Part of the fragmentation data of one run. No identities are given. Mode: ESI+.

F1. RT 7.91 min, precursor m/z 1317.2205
344.1817 10
453.2446 3
653.3643 6
675.3452 3
926.4994 4
1145.6348 3
1306.2378 4
1317.2233 100

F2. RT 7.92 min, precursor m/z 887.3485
70.0647 7
217.1335 16
229.1544 57
230.1583 7
245.1281 19
261.0070 81
262.0097 10
263.0036 8
286.1759 25
330.0660 13
383.2289 100
384.2325 17
530.2978 7
887.3502 82

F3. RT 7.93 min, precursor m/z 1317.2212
344.1810 9
345.1838 2
653.3591 4
1216.6633 4
1217.1632 3
1317.2241 100

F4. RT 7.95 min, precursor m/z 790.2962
70.0647 11
120.0803 5
127.0861 10
155.0809 27
199.0239 6
227.0192 8
229.1543 100
230.1574 11
261.0067 33
262.0092 4
284.1390 4
302.1497 5
530.2966 5
790.2969 36

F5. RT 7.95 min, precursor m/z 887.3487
155.0808 8
217.1336 15
229.1539 60
230.1577 7
245.1279 20
261.0066 82
262.0099 10
263.0029 8
286.1758 24
330.0652 13
383.2285 100
384.2313 18
530.2964 7
887.3491 84

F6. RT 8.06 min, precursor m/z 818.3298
70.0650 18
195.1120 7
199.0244 6
227.0190 10
229.1540 11
245.1158 7
261.0071 74
262.0100 7
263.0039 9
263.1388 49
264.1419 7
360.1913 100
361.1950 16
818.3274 50

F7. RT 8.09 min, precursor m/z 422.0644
70.0648 6
133.0745 5
178.0322 6
239.9615 9
241.9758 15
327.0502 6
328.0555 19
330.0734 7
342.0754 7
361.0387 22
362.0399 5
376.0625 28
377.0651 7
422.0663 100

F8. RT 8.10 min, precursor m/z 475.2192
70.0649 48
110.0709 55
178.1337 11
199.0242 28
211.9955 13
223.1549 40
227.0187 21
229.1540 89
230.1582 11
245.9828 10
251.1503 26
261.0070 100
262.0096 14
263.0033 13

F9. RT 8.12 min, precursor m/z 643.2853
70.0647 10
86.0959 3
101.0708 4
199.0237 5
227.0190 5
245.1129 100
246.1154 10
261.0068 39
262.0095 5
263.0030 5
342.1808 8
455.2660 5
583.3250 5
643.2869 14

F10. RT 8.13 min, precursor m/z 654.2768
70.0650 7
176.0531 2
199.0243 18
211.9954 3
227.0191 18
229.1550 6
230.1129 3
244.1292 10
245.9827 4
261.0069 100
262.0097 14
263.0033 15
652.3998 4
654.2766 56

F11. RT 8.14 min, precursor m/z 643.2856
70.0648 12
86.0961 5
101.0706 4
199.0241 6
227.0191 8
245.1128 100
246.1159 11
261.0068 43
262.0093 5
263.0030 5
342.1810 9
455.2664 6
583.3241 4
643.2866 11

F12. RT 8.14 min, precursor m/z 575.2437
70.0647 26
155.0811 8
199.0242 20
217.1331 17
227.0196 18
229.1543 57
230.1571 7
245.1286 10
261.0069 100
262.0104 13
263.0031 12
286.1753 10
383.2284 21
575.2424 15

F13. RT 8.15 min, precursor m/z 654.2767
70.0646 5
199.0243 16
211.9944 3
213.0034 3
214.0112 3
227.0188 21
228.0225 2
229.1547 5
244.1283 6
245.9831 6
261.0065 100
262.0092 11
263.0032 12
654.2766 47

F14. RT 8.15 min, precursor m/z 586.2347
70.0649 4
86.0968 3
116.0707 3
136.0750 3
199.0241 17
200.0279 3
211.9952 7
227.0196 20
229.1540 3
245.9826 5
261.0069 100
262.0096 12
263.0040 13
586.2357 23

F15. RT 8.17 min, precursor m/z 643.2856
70.0645 13
86.0961 4
101.0707 4
199.0242 5
227.0189 6
245.1126 100
246.1158 12
261.0065 42
262.0093 6
263.0027 6
342.1808 10
455.2653 6
583.3218 5
643.2864 10

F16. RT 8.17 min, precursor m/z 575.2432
70.0647 22
155.0809 10
199.0240 19
217.1332 15
227.0187 20
229.1539 57
245.1283 10
261.0063 100
262.0091 11
263.0029 12
263.1389 7
286.1760 11
383.2283 23
575.2428 14

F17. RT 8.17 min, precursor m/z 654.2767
70.0651 5
199.0242 17
211.9950 5
213.0028 2
227.0197 21
229.1535 6
230.1134 2
244.1284 8
245.9843 5
261.0067 100
262.0092 14
263.0032 10
652.4045 3
654.2775 52

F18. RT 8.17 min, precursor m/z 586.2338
70.0652 3
116.0702 3
199.0240 18
211.9956 7
213.0023 3
214.0099 4
227.0192 22
228.0216 3
229.1542 4
245.9840 7
261.0067 100
262.0093 15
263.0034 14
586.2347 24

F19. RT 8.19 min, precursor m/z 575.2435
70.0647 25
155.0814 11
199.0241 25
217.1334 17
227.0192 22
229.1543 58
245.1283 12
245.9836 9
261.0068 100
262.0097 12
263.0027 13
286.1755 11
383.2288 23
575.2430 12

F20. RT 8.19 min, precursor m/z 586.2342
70.0645 5
116.0700 3
199.0243 18
211.9954 6
213.0019 2
227.0188 20
228.0238 3
229.1555 4
245.9820 6
261.0069 100
262.0098 13
263.0037 12
586.2358 20

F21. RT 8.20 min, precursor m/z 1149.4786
217.1328 6
229.1541 17
245.1277 10
261.0071 30
263.1391 7
286.1774 5
360.1923 9
383.2292 100
384.2317 19
399.2033 6
627.3503 23
628.3523 7
889.4807 5
1149.4822 65

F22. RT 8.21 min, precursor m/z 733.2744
70.0648 19
183.1483 4
199.0242 12
217.1332 21
227.0191 17
229.1543 100
230.1583 11
245.1284 10
245.9832 4
261.0070 74
262.0097 9
263.0033 8
376.2226 4
733.2748 48

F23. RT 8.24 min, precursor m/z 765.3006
70.0648 15
86.0962 4
136.0755 8
183.1485 4
199.0249 10
227.0189 16
229.1544 100
230.1575 10
249.1598 8
261.0068 75
262.0105 9
263.0041 7
505.3007 6
765.3011 46

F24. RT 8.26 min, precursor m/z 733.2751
70.0647 16
199.0244 14
217.1333 21
227.0195 16
229.1545 100
230.1575 11
245.1279 10
245.9836 4
261.0070 79
262.0099 9
263.0027 8
376.2228 4
473.2757 4
733.2748 48

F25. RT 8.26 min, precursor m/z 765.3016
70.0648 15
136.0753 5
183.1494 4
199.0245 11
227.0192 17
229.1544 100
230.1575 10
249.1589 9
261.0069 73
262.0094 8
263.0035 7
505.3029 6
537.1545 4
765.3007 50

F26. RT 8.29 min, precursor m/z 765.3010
70.0648 14
86.0962 4
136.0750 7
199.0240 11
227.0191 16
229.1541 100
230.1579 10
249.1595 9
261.0069 77
262.0092 7
263.0036 7
505.3024 7
537.1550 4
765.3010 49

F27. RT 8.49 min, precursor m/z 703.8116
70.0653 3
199.0238 13
211.9960 2
227.0193 18
228.0224 2
229.1543 7
245.9829 3
261.0070 100
262.0092 12
263.0023 13
376.0666 6
447.1414 5
703.8104 63

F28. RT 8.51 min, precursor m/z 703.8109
171.1493 2
199.0239 12
211.9956 2
227.0189 16
228.0214 2
229.1547 4
245.9818 4
261.0065 100
262.0098 11
263.0029 13
376.0686 3
447.1402 3
474.7433 3
703.8109 60

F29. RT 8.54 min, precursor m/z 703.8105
70.0645 3
199.0241 12
211.9942 2
213.0022 3
227.0195 16
229.1548 4
245.9830 4
261.0066 100
262.0096 11
263.0029 14
376.0679 5
447.1402 4
474.7440 2
703.8105 56

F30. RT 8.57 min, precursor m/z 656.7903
70.0649 22
116.0691 3
183.1488 4
213.0878 5
217.1356 3
229.1553 9
230.1131 100
231.1176 10
261.0080 6
284.0759 5
312.0722 4
447.1406 4
475.1347 7
656.7916 11

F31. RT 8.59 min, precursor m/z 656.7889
70.0649 20
116.0707 5
155.0824 4
183.1494 8
213.0874 6
229.1542 9
230.1133 100
231.1170 10
261.0066 7
284.0757 8
447.1395 6
475.1364 8
656.7917 12

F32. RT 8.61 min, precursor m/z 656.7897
70.0647 30
116.0704 4
183.1492 6
213.0860 7
229.1535 12
230.1129 100
231.1153 8
261.0074 9
284.0764 8
399.2032 4
447.1404 6
475.1359 7
656.7890 14

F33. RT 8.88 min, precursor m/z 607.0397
70.0645 11
136.0754 14
155.0800 5
183.1498 4
229.1524 4
230.1128 20
261.0064 5
282.9886 62
283.9915 7
284.9839 4
315.0153 100
316.0183 11
317.0092 9
365.2184 4

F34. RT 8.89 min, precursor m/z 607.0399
70.0648 10
136.0755 7
155.0814 5
183.1482 3
230.1125 14
261.0057 6
282.9893 62
283.9930 9
284.9853 6
315.0152 100
316.0180 11
317.0118 7

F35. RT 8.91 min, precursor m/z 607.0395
70.0650 9
136.0751 6
229.1553 4
230.1128 7
261.0057 3
282.9884 62
283.9926 8
284.9852 5
315.0151 100
316.0185 11
317.0114 9

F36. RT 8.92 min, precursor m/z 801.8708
70.0645 5
169.1340 6
197.1274 9
227.0185 9
229.1546 13
245.1119 7
261.0070 100
262.0097 12
263.0046 8
296.1958 14
801.8723 71

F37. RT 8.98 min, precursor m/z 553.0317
70.0645 7
116.0702 4
199.0239 33
200.0276 3
211.9955 13
213.0027 5
214.0105 3
227.0190 24
229.1535 4
230.1138 4
245.9837 10
261.0064 100
262.0088 13
263.0018 7

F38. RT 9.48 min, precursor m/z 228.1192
140.0370 6
207.6062 33
208.1084 8
208.5963 4
216.6116 100
217.1130 22
217.6147 6
225.6165 10

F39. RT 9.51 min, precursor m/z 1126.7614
376.2593 100
377.2625 21
378.2649 2
394.2705 3
751.5105 23
752.5138 10

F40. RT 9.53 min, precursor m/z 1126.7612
376.2590 100
377.2622 21
394.2702 3
751.5100 24
752.5137 11
753.5167 2

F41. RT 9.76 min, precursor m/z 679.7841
70.0646 18
133.0599 3
155.0801 2
183.1487 4
213.0860 5
230.1128 100
231.1162 11
330.0644 6
337.2239 4
493.1275 8
521.1210 5
679.7831 14

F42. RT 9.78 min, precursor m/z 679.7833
70.0649 18
133.0598 5
183.1499 4
213.0862 5
230.1131 100
231.1159 12
330.0656 7
337.2231 3
493.1273 8
494.1312 2
521.1214 5
679.7859 12

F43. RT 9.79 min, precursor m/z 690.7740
70.0646 5
229.1547 6
230.1128 10
261.0080 7
330.0647 8
493.1294 18
494.1310 5
682.2610 9
682.7686 6
690.7744 100

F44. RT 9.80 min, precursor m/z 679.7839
70.0646 18
133.0602 3
183.1483 4
213.0865 5
230.1134 100
231.1166 11
330.0644 6
337.2261 3
493.1266 7
521.1229 5
679.7831 13

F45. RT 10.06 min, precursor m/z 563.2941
70.0648 8
72.0800 6
118.0866 5
120.0813 4
199.1430 5
261.0070 4
344.1853 7
398.2311 6
459.2822 9
487.2777 12
563.2925 100

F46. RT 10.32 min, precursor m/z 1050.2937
155.0812 7
229.1542 100
230.1575 10
261.0068 21
262.0096 3
274.1549 2
302.1497 11
376.2227 8
399.2026 3
530.2972 14
531.3007 4
1050.2966 29

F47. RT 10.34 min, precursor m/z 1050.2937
155.0811 8
229.1542 100
230.1574 10
261.0067 21
262.0099 3
274.1548 2
302.1496 11
376.2234 7
399.2033 3
530.2971 15
531.2998 4
1050.2968 31

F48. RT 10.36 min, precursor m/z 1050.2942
155.0809 7
227.0191 2
229.1537 100
230.1569 12
261.0063 20
262.0088 3
263.0033 2
274.1536 2
302.1487 10
376.2219 7
399.2025 3
530.2965 14
531.2995 4
1050.2943 31

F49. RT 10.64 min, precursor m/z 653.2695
70.0649 2
245.1137 2
330.0649 22
331.0686 3
332.0610 3
358.0606 8
429.1341 44
430.1358 10
431.1300 6
457.1298 2
653.2683 100

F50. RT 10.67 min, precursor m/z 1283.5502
330.0645 8
429.1332 10
455.2638 8
457.1273 15
583.3226 17
827.4263 32
828.4316 12
911.3855 6
1039.4421 18
1040.4502 8
1041.4429 5
1283.5479 100

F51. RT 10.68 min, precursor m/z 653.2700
131.1177 4
330.0656 20
332.0611 5
358.0605 6
429.1327 36
430.1361 8
431.1281 5
588.7476 4
653.2694 100

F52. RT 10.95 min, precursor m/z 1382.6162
330.0643 5
429.1350 5
457.1277 10
583.3230 11
911.3849 6
926.4968 29
927.5021 13
1039.4430 23
1040.4491 14
1041.4507 7
1382.6189 100

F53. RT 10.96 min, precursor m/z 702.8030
330.0642 16
331.0673 3
332.0583 2
358.0591 6
429.1326 56
430.1358 11
431.1301 7
457.1283 5
653.2677 6
653.7716 4
654.2692 2
702.8032 100

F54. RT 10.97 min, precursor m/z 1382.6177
330.0643 5
429.1338 5
455.2659 5
457.1282 14
458.1315 3
583.3243 9
584.3235 5
911.3832 4
926.4949 19
927.4967 11
1039.4431 16
1040.4475 9
1041.4486 4
1382.6174 100

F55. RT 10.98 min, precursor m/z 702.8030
261.0066 2
330.0650 15
331.0669 3
332.0618 2
358.0604 7
429.1330 53
430.1365 12
431.1318 7
457.1288 5
653.2693 4
653.7716 4
654.2711 2
702.8027 100

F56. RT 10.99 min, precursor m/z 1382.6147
330.0634 4
429.1324 5
457.1272 12
472.2415 3
583.3235 10
584.3246 3
911.3842 4
926.4959 22
927.5022 10
1039.4443 14
1040.4479 8
1041.4431 4
1382.6168 100

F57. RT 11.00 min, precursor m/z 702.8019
261.0067 4
330.0653 25
331.0668 4
332.0609 3
358.0591 10
429.1336 67
430.1363 19
431.1328 11
457.1297 9
653.2723 6
653.7731 4
702.8040 100

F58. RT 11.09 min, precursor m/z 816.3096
70.0649 6
195.1121 4
263.1383 59
264.1415 10
330.0640 48
331.0668 6
358.0609 10
360.1922 43
361.1940 6
429.1331 85
430.1346 20
431.1277 9
457.1283 7
816.3107 100

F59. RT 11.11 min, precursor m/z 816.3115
70.0645 7
263.1385 64
264.1421 9
330.0654 49
331.0670 6
332.0613 6
358.0586 13
360.1906 47
361.1945 9
429.1332 88
430.1360 21
431.1316 12
457.1277 7
816.3112 100

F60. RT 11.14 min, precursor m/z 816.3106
70.0649 7
126.0544 6
263.1393 65
264.1420 10
330.0651 51
331.0688 8
358.0602 11
360.1920 52
361.1949 7
429.1333 88
430.1359 21
431.1321 11
457.1291 8
816.3119 100

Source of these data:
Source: Burkholderia
Instrument: impact
Preparation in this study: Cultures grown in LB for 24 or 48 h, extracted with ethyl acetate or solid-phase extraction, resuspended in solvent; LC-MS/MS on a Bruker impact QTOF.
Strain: Burkholderia cenocepacia J2315
Time: 24 h
Medium: LB
Treatment: untreated control
Extract: solid-phase extraction
Dataset: Burkholderia trimethoprim LB
